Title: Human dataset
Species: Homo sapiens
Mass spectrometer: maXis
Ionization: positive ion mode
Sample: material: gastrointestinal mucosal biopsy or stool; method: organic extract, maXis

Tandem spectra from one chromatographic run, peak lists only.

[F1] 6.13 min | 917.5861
strong (>30%): 339.286 438.293 480.303
medium (5-30%): 266.281 284.291 308.291 340.289 419.249 420.280 439.294 462.292 463.295 481.306
weak (<5%): 155.009 216.061 267.284 440.297 482.309

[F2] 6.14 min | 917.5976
strong (>30%): 339.290 438.298 480.309
medium (5-30%): 216.063 266.284 284.295 308.294 340.293 419.255 420.285 439.301 462.298 463.300 481.311
weak (<5%): 155.010 198.053 341.295 482.315

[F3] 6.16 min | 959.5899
strong (>30%): 339.283 480.299
medium (5-30%): 184.070 308.289 340.287 419.247 462.289 481.302 522.345 523.348
weak (<5%): 104.106 155.007 216.060 265.246 341.289 420.252 463.291 482.305

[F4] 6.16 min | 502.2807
strong (>30%): 339.283 459.239
medium (5-30%): 120.964 136.928 145.995 184.068 192.954 194.999 340.288 361.265 379.275 441.228 443.246 460.243 461.249 475.201 476.207 502.276

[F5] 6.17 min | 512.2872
strong (>30%): 184.069 327.282
medium (5-30%): 98.984 106.049 155.007 173.018 253.246 328.287 329.286 339.282 340.281 341.284 407.246
weak (<5%): 95.085 247.237 271.255 294.270 294.309

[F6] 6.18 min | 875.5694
strong (>30%): 184.071 438.287 544.326
medium (5-30%): 104.106 137.041 220.143 221.096 266.278 284.289 308.292 358.428 372.180 406.121 420.278 480.301 504.333 522.345 545.327

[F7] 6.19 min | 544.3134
strong (>30%): 104.103 485.242
medium (5-30%): 146.976 184.066 339.275 486.246 544.311
weak (<5%): 105.106 147.978 180.950 340.278 441.215 457.187 475.193 487.249 504.322 505.321 541.805

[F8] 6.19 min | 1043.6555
strong (>30%): 522.333
medium (5-30%): 104.103 184.066 523.335 1043.654
weak (<5%): 504.322 505.326 524.337 536.346 625.426

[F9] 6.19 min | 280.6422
strong (>30%): 104.102 112.986 118.915 136.926 162.939 180.950 184.064
medium (5-30%): 124.995 130.997 135.917 149.018 154.934 166.055 192.948 198.956 210.956 228.968 240.090

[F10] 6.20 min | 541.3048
strong (>30%): 104.103 485.242
medium (5-30%): 146.975 339.274 486.246 504.320
weak (<5%): 162.939 176.984 184.066 240.088 339.206 340.275 441.214 475.192 504.252 505.324 512.270 541.303

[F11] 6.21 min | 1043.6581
strong (>30%): 522.334
medium (5-30%): 104.103 184.066 504.323 523.337 1043.659
weak (<5%): 185.069 258.099 505.325 524.338 536.350

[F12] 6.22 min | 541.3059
strong (>30%): 104.103 485.243
medium (5-30%): 146.975 184.065 240.092 339.276 475.192 486.245 504.325 541.309
weak (<5%): 105.106 162.941 180.949 339.205 441.220 445.184 445.254 505.329

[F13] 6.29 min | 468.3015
strong (>30%): 327.284
medium (5-30%): 98.983 155.007 173.018 296.289 328.287
weak (<5%): 95.084 97.098 111.114 124.015 137.131 142.024 184.068 216.057 253.248 271.258 297.293 329.291

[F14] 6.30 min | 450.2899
strong (>30%): 112.999 169.023 337.267 338.267 392.041
medium (5-30%): 132.079 145.075 154.940 172.092 184.071 186.097 217.946 219.154 367.029 371.161 390.041 391.051 393.042

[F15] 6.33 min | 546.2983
strong (>30%): 184.068
medium (5-30%): 104.102 124.997 146.977 341.260 485.245 487.226
weak (<5%): 102.063 320.081 339.279 342.273 354.120 365.261 447.085 457.189 478.308 488.347 496.476

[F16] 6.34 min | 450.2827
strong (>30%): 112.996 169.020 337.263
medium (5-30%): 109.099 132.075 135.110 147.114 151.107 152.133 161.128 170.022 184.070 185.090 187.034 263.227 275.122 301.242 338.266

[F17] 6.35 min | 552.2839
strong (>30%): 367.279 368.280
medium (5-30%): 121.100 122.002 135.113 149.127 183.002 184.070 365.298 509.255
weak (<5%): 93.072 120.964 205.195 429.099 429.288 430.294 491.247 510.260

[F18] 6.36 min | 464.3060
strong (>30%): 292.296 310.306
medium (5-30%): 155.007 293.298 311.307 390.270 446.292 464.305
weak (<5%): 98.983 109.101 142.025 165.164 173.016 194.187 198.051 222.219 294.302 391.275

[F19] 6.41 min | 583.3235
strong (>30%): 155.010 184.073 341.304
medium (5-30%): 95.085 98.985 123.118 124.999 133.066 185.073 292.300 317.061 339.294 342.308 421.274 429.320 439.308
weak (<5%): 229.056 267.265

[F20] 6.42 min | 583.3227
strong (>30%): 155.010 184.073 341.303
medium (5-30%): 98.985 267.270 317.062 317.205 342.310
weak (<5%): 95.085 109.103 138.133 156.014 185.076 253.932 439.300 440.310 565.314 580.364

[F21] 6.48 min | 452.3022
strong (>30%): 280.293
medium (5-30%): 155.007 184.068 281.297 298.303 299.307 378.264 434.290 452.304
weak (<5%): 118.921 137.131 140.066 142.024 173.022 282.299 313.266 379.272 450.278

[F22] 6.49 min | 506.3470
strong (>30%): 367.274
medium (5-30%): 104.105 124.997 135.114 181.021 184.069 240.095 308.286 368.278 506.348
weak (<5%): 95.082 109.100 121.098 149.130 166.058 247.236 265.247 369.279

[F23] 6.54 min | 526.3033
strong (>30%): 341.299
medium (5-30%): 98.983 155.008 173.018 267.263 342.302 354.293
weak (<5%): 106.048 109.100 123.115 184.072 260.048 285.275 308.289 343.305 355.298 367.277 421.263

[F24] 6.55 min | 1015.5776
strong (>30%): 367.276
medium (5-30%): 102.069 126.077 146.086 184.071 246.053 341.299 354.303 368.283 408.721 508.291 508.338 548.281 548.314 559.375 594.511 608.198 622.023

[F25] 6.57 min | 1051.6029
strong (>30%): 341.301 421.265 526.307
medium (5-30%): 106.049 155.008 260.048 342.303 354.295 422.267 508.297 509.298 527.310
weak (<5%): 173.018 186.013 267.266 343.306 355.297 528.312

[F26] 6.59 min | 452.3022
strong (>30%): 280.293
medium (5-30%): 155.006 281.296 298.303 299.306 378.268 452.302
weak (<5%): 98.096 98.981 109.099 112.108 142.026 282.298 300.312 379.271 434.292 435.300

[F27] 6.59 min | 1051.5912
strong (>30%): 341.297 421.260 526.300
medium (5-30%): 106.047 155.007 260.046 342.299 354.291 422.263 508.291 509.294 527.304
weak (<5%): 173.017 242.035 267.261 343.303 355.294 528.306

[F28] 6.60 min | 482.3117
strong (>30%): 341.296
medium (5-30%): 285.272 308.287 310.302 339.281 340.280 342.300
weak (<5%): 95.083 97.097 109.099 123.114 137.129 149.126 184.064 201.180 267.260 309.290 343.306

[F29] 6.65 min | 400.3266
strong (>30%): 400.325
medium (5-30%): 133.066 144.093 185.240 239.224 245.958 257.236 283.254 295.183 321.195 331.205 339.210 340.209 341.258 342.253 342.280 355.204 357.226

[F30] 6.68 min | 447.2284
strong (>30%): 313.260 447.227
medium (5-30%): 134.976 184.066 192.000 192.948 196.036 208.022 209.010 215.193 252.063 273.107 314.256 314.294 337.261 353.243 426.291 429.232

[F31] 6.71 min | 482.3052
strong (>30%): 341.291
medium (5-30%): 310.298 342.294
weak (<5%): 98.982 109.097 155.004 173.014 216.055 267.257 285.266 311.302 343.296

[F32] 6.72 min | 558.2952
strong (>30%): 417.283 418.286
medium (5-30%): 105.066 119.081 133.096 145.097 203.169 358.295
weak (<5%): 93.069 99.075 107.081 131.079 135.112 147.110 175.143 189.153 359.293 419.294

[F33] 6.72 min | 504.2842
strong (>30%): 341.291 461.243
medium (5-30%): 120.962 136.926 184.066 194.995 342.293 381.279 443.235 462.247 477.211 478.208 504.283
weak (<5%): 164.003 210.962 364.956 444.235 459.200

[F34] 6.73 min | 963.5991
strong (>30%): 341.291 482.304
medium (5-30%): 216.054 342.294 421.253 464.294 465.297 483.307
weak (<5%): 155.003 198.046 310.297 311.301 343.296 422.257 466.302 484.309

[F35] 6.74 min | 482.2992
strong (>30%): 341.286
medium (5-30%): 155.001 310.292 342.288
weak (<5%): 95.080 98.978 109.094 142.018 173.011 216.050 267.252 285.262 311.295 343.290 421.243

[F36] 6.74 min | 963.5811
strong (>30%): 341.285 482.295
medium (5-30%): 310.291 342.287 421.245 464.285 465.288 483.298
weak (<5%): 155.001 198.041 216.050 311.294 343.290 422.250 466.291 484.300

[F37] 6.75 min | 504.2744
strong (>30%): 341.284 461.235
medium (5-30%): 120.958 136.923 194.991 210.957 290.914 308.925 342.287 381.275 443.226 459.190 462.238 477.198 478.201 504.276
weak (<5%): 192.947 343.292

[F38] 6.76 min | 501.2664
strong (>30%): 341.284 461.235 477.200
medium (5-30%): 136.923 176.983 192.946 194.991 210.954 228.962 252.904 290.915 308.928 364.949 381.279 443.229 459.187 462.239 495.206

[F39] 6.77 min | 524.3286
strong (>30%): 184.059
medium (5-30%): 104.099 124.991 185.063 341.277 506.318 524.328
weak (<5%): 98.976 105.101 163.004 166.050 173.007 186.062 258.090 342.279 507.326

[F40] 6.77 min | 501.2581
strong (>30%): 341.277 461.226 477.189
medium (5-30%): 133.076 136.918 192.944 194.988 228.958 234.889 290.910 308.921 342.279 346.930 364.942 443.216 459.180 462.229 478.191

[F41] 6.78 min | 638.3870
strong (>30%): 184.059
medium (5-30%): 185.062 638.386
weak (<5%): 104.099 124.990 197.063 335.099 341.282

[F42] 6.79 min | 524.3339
strong (>30%): 184.061
medium (5-30%): 104.100 124.991 185.063 524.333
weak (<5%): 105.102 166.051 258.091 341.281 342.282 506.323

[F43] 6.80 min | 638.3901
strong (>30%): 184.060
medium (5-30%): 185.061
weak (<5%): 104.098 124.992 133.077 177.101 221.126 291.209 524.327 619.376 638.388

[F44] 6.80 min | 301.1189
strong (>30%): 104.099 112.982 118.911 136.921 154.930 162.934 180.944 184.060 192.942 210.951
medium (5-30%): 124.992 139.021 166.050 167.028 244.010 282.297 296.040 299.325

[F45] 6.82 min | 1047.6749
strong (>30%): 524.342
medium (5-30%): 104.102 184.064 525.345 526.347 1047.674
weak (<5%): 185.066 506.332 507.335 538.354

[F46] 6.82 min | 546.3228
strong (>30%): 104.101 487.252
medium (5-30%): 146.973 341.286 342.288 488.255 489.256 546.322
weak (<5%): 105.104 133.078 176.982 184.064 209.104 291.216 292.221 443.230 506.332 543.815

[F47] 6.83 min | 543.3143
strong (>30%): 104.102 487.252
medium (5-30%): 146.973 184.063 247.191 341.286 488.253 506.331
weak (<5%): 133.080 162.937 176.982 240.088 291.216 342.287 443.230 477.200 506.261 543.315

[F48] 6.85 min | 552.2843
strong (>30%): 367.290
medium (5-30%): 98.976 154.998 173.006 184.057 293.259 368.293 369.292 380.283
weak (<5%): 95.077 106.042 123.106 156.065 275.250 334.283 381.287 447.247 465.212

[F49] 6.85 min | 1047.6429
strong (>30%): 524.327 525.330
medium (5-30%): 104.100 184.059 526.333 1047.644
weak (<5%): 184.088 185.060 353.130 466.290 487.236 506.318 507.312 527.351 539.349 546.308 611.272 857.210

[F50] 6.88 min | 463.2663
strong (>30%): 463.266
medium (5-30%): 294.292
weak (<5%): 111.035 119.079 127.027 142.048 156.063 171.047 184.061 186.070 199.081 215.071 312.301 337.135 338.132 377.164 378.165 433.158

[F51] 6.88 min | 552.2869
strong (>30%): 184.060 367.291
medium (5-30%): 98.977 106.043 135.103 154.999 173.008 185.061 293.263 368.296 369.297 380.284
weak (<5%): 121.092 184.090 187.087 275.257 334.283 381.292

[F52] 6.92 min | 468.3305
strong (>30%): 98.981 155.005 169.021 294.307 327.317 339.278 425.289
medium (5-30%): 113.130 124.012 142.020 169.190 173.016 184.064 253.274 312.319 328.318 426.287 465.292

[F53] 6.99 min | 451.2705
strong (>30%): 112.997 169.022 339.281
medium (5-30%): 121.099 135.114 149.129 187.032 265.244 340.283
weak (<5%): 95.084 97.098 109.099 111.115 151.146 165.160 170.026 247.237 341.286

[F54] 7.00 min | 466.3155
strong (>30%): 294.307
medium (5-30%): 155.006 295.310 312.316 313.319 392.279 448.304 466.315
weak (<5%): 98.982 142.022 296.313 449.311

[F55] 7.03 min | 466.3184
strong (>30%): 294.308
medium (5-30%): 155.006 295.310 312.317 392.280 448.304 466.315
weak (<5%): 98.981 296.313 313.320 393.284

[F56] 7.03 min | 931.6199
strong (>30%): 466.315
medium (5-30%): 294.307 312.316 448.304 467.318
weak (<5%): 142.022 155.005 198.046 295.309 313.318 392.281 423.274 449.306 468.319

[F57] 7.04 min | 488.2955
strong (>30%): 176.987 445.254
medium (5-30%): 136.927 145.993 184.067 192.950 194.996 210.963 216.893 228.971 252.913 294.307 427.240 446.260 461.220 462.222 479.226 488.297

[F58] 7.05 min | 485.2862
strong (>30%): 136.928 176.987 294.305 445.254 461.218
medium (5-30%): 192.951 210.961 216.894 228.972 234.896 290.925 308.934 312.317 346.950 427.243 443.206 446.260 479.228

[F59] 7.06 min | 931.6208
strong (>30%): 466.315
medium (5-30%): 155.006 294.306 312.317 448.304 467.318
weak (<5%): 142.022 184.068 198.046 295.310 296.317 313.323 392.280 423.271 449.306 450.311 468.321

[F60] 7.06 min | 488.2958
strong (>30%): 176.987 445.256
medium (5-30%): 118.922 120.962 136.925 145.996 184.067 192.952 216.891 252.912 294.305 296.314 308.935 365.288 428.248 446.258 461.219 488.294

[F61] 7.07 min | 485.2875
strong (>30%): 176.986 192.950 445.257
medium (5-30%): 112.997 136.927 194.998 210.963 228.971 308.934 312.316 313.317 341.294 346.949 364.964 443.210 446.259 461.219 479.225

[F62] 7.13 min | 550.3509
strong (>30%): 184.063
medium (5-30%): 104.100 136.053 226.136 233.130 242.030 258.092 294.296 312.305 321.186 339.197 367.294 378.253 466.300 478.302 493.970 511.218 550.355

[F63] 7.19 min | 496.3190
strong (>30%): 184.066 355.305 356.311
medium (5-30%): 98.980 104.108 151.072 155.007 186.977 250.259 266.274 294.304 299.287 324.309 325.322 357.306 394.236 413.313 478.312

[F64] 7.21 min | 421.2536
strong (>30%): 112.996 155.005 169.019 295.181 321.195 339.206 419.261
medium (5-30%): 98.991 149.124 165.018 170.021 184.065 247.240 295.308 331.200 337.179 357.217 359.954

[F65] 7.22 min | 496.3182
strong (>30%): 184.066 355.306
medium (5-30%): 98.978 112.999 123.033 124.014 130.998 141.015 166.996 225.081 321.318 322.320 323.245 324.308 339.202 339.331 353.192 356.308

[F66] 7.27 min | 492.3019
strong (>30%): 320.303 338.312
medium (5-30%): 154.997 321.305 322.310 339.316 418.271 474.291 492.302
weak (<5%): 95.076 98.976 105.059 173.004 184.056 236.218 338.367 419.274 476.295

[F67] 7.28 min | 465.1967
strong (>30%): 294.290 465.197
medium (5-30%): 109.096 132.087 184.056 191.037 207.083 225.924 262.850 293.752 295.291 312.302 321.181 364.324 367.245 409.136 442.813 463.259

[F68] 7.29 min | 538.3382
strong (>30%): 184.057
medium (5-30%): 104.097 105.100 124.990 185.061 520.331 538.339
weak (<5%): 135.038 183.977 351.062 355.294 393.271 404.057 412.212 434.155 504.295 521.145 536.349

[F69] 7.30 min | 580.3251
strong (>30%): 189.065 294.297 392.269
medium (5-30%): 115.032 115.050 140.062 143.059 149.121 171.056 209.008 251.017 252.024 269.025 295.301 307.284 393.272 439.313 441.331

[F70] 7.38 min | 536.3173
strong (>30%): 395.302
medium (5-30%): 95.083 109.098 123.114 135.113 184.068 293.276 336.315 396.303
weak (<5%): 111.113 125.097 151.143 294.271 313.061 337.322 339.177 392.807 478.303

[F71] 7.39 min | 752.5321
strong (>30%): 184.068 361.260
medium (5-30%): 131.081 135.112 147.111 185.070 203.173 222.077 307.291 321.230 323.243 341.108 342.285 362.264 389.295 392.282 455.284 614.541

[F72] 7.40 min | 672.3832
strong (>30%): 184.062
medium (5-30%): 62.971 84.006 98.981 124.994 146.974 185.066 259.149 479.415 484.380 489.327 490.334 613.315 672.377
weak (<5%): 126.073 144.066 230.132 281.131

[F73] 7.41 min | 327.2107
strong (>30%): 327.212
medium (5-30%): 107.082 116.058 117.954 131.078 149.977 159.058 161.123 170.176 188.115 210.952 211.096 212.879 230.888 247.230 265.184 284.155 325.197

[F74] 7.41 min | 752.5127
strong (>30%): 184.063 361.253
medium (5-30%): 119.080 135.110 143.077 147.104 185.065 189.115 203.166 269.209 307.283 321.222 362.253 389.276 392.270 455.282 613.516 614.519
